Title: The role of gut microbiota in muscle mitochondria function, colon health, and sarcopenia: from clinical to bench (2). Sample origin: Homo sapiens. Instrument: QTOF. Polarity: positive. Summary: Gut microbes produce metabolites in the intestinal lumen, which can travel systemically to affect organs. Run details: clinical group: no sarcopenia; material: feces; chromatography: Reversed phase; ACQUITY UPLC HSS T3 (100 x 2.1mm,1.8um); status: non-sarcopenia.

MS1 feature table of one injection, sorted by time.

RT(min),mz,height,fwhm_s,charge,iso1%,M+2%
0.19,130.160,3.1e2,7,-,-,-
0.39,158.964,3.0e2,11,-,-,-
0.42,130.160,2.6e2,4,-,-,-
0.53,130.159,2.9e2,4,-,-,-
0.68,362.953,6.7e2,3,-,-,-
0.68,361.957,4.7e2,3,-,-,-
0.69,280.950,8.8e2,4,-,-,-
0.69,515.006,7.9e2,2,-,-,-
0.69,139.915,6.7e2,2,-,-,-
0.69,327.903,6.3e2,3,-,-,-
0.69,526.958,4.9e2,3,-,-,-
0.70,704.938,6.1e2,2,-,-,-
0.70,564.926,5.9e2,2,-,-,-
0.70,622.936,5.2e2,2,-,-,-
0.70,384.948,4.8e2,2,-,-,-
0.70,466.950,4.7e2,2,-,-,-
0.71,660.904,7.6e2,2,-,-,-
0.71,726.933,7.4e2,2,-,-,-
0.71,482.924,6.7e2,2,-,-,-
0.71,742.906,5.9e2,2,-,-,-
0.71,189.159,5.7e2,5,-,-,-
0.71,808.933,5.4e2,2,-,-,-
0.71,400.921,3.4e2,2,-,-,-
0.71,318.918,6.9e2,2,-,-,-
0.71,220.941,5.3e2,2,-,-,-
0.75,98.919,5.6e2,2,-,-,-
0.76,219.026,5.9e2,2,-,-,-
0.77,205.085,6.6e2,2,-,-,-
0.79,464.951,6.8e2,2,-,-,-
0.79,382.948,5.8e2,2,-,-,-
0.79,398.923,5.0e2,2,-,-,-
0.80,138.938,4.2e2,2,-,-,-
0.80,366.975,3.2e2,2,-,-,-
0.80,448.978,2.9e2,2,-,-,-
0.81,287.243,7.4e2,3,-,-,-
0.81,107.127,6.0e2,2,-,-,-
0.81,120.966,4.5e2,3,-,-,-
0.82,149.108,3.5e2,3,-,-,-
0.82,241.155,3.5e2,3,-,-,-
0.83,116.071,6.4e2,2,-,-,-
0.83,138.055,6.4e2,2,-,-,-
0.84,101.060,5.7e2,2,-,-,-
0.86,194.118,8.9e2,3,-,-,-
0.87,292.996,5.2e2,6,-,-,-
0.87,216.979,4.6e2,6,-,-,-
0.88,240.987,8.0e2,4,-,-,-
0.88,230.959,7.6e2,7,-,-,-
0.88,304.025,7.4e2,2,-,-,-
0.88,305.021,6.9e2,2,-,-,-
0.88,247.004,5.8e2,4,-,-,-
0.88,317.039,4.1e2,3,-,-,-
0.88,130.513,3.7e2,2,-,-,-
0.89,214.981,8.8e2,6,-,-,-
0.89,122.002,8.6e2,2,-,-,-
0.89,256.964,7.0e2,2,-,-,-
0.89,322.989,6.5e2,2,-,-,-
0.89,117.022,4.5e2,4,-,-,-
0.89,416.979,4.5e2,2,-,-,-
0.89,274.966,4.2e2,3,-,-,-
0.90,122.500,8.5e2,6,-,-,-
0.90,83.493,8.4e2,6,-,-,-
0.90,262.981,7.7e2,4,-,-,-
0.90,278.955,5.5e2,3,-,-,-
0.90,73.976,4.1e2,5,-,-,-
0.90,102.970,3.8e2,5,-,-,-
0.90,245.012,3.2e2,2,-,-,-
0.91,74.479,7.0e2,6,-,-,-
0.91,171.149,7.0e2,3,-,-,-
0.93,308.973,4.6e2,5,-,-,-
0.94,65.994,6.3e2,6,-,-,-
0.95,179.964,8.8e2,3,-,-,-
0.95,138.000,8.1e2,6,-,-,-
0.95,137.503,6.2e2,5,-,-,-
0.95,98.497,6.0e2,6,-,-,-
0.95,150.951,5.7e2,3,-,-,-
0.95,270.975,5.3e2,3,-,-,-
0.95,102.999,3.8e2,6,-,-,-
0.95,223.021,3.8e2,3,-,-,-
0.95,91.481,3.7e2,4,-,-,-
0.95,78.014,3.5e2,4,-,-,-
0.95,62.991,2.8e2,5,-,-,-
0.96,61.011,8.8e2,6,-,-,-
0.96,194.962,7.8e2,5,-,-,-
0.96,209.964,6.6e2,3,-,-,-
0.96,51.477,6.4e2,6,-,-,-
0.96,292.954,4.9e2,4,-,-,-
0.96,255.963,4.3e2,5,-,-,-
0.96,335.990,4.0e2,4,-,-,-
0.96,62.019,3.6e2,3,-,-,-
0.96,272.975,3.0e2,3,-,-,-
0.96,101.060,6.0e2,3,-,-,-
0.97,110.061,4.7e2,2,-,-,-
0.99,358.256,8.7e2,3,-,-,-
0.99,96.057,4.8e2,2,-,-,-
0.99,212.099,3.8e2,3,-,-,-
0.99,259.210,3.8e2,4,-,-,-
1.00,357.177,8.6e2,2,-,-,-
1.00,310.125,8.1e2,2,-,-,-
1.00,306.091,7.1e2,3,-,-,-
1.00,273.203,3.4e2,3,-,-,-
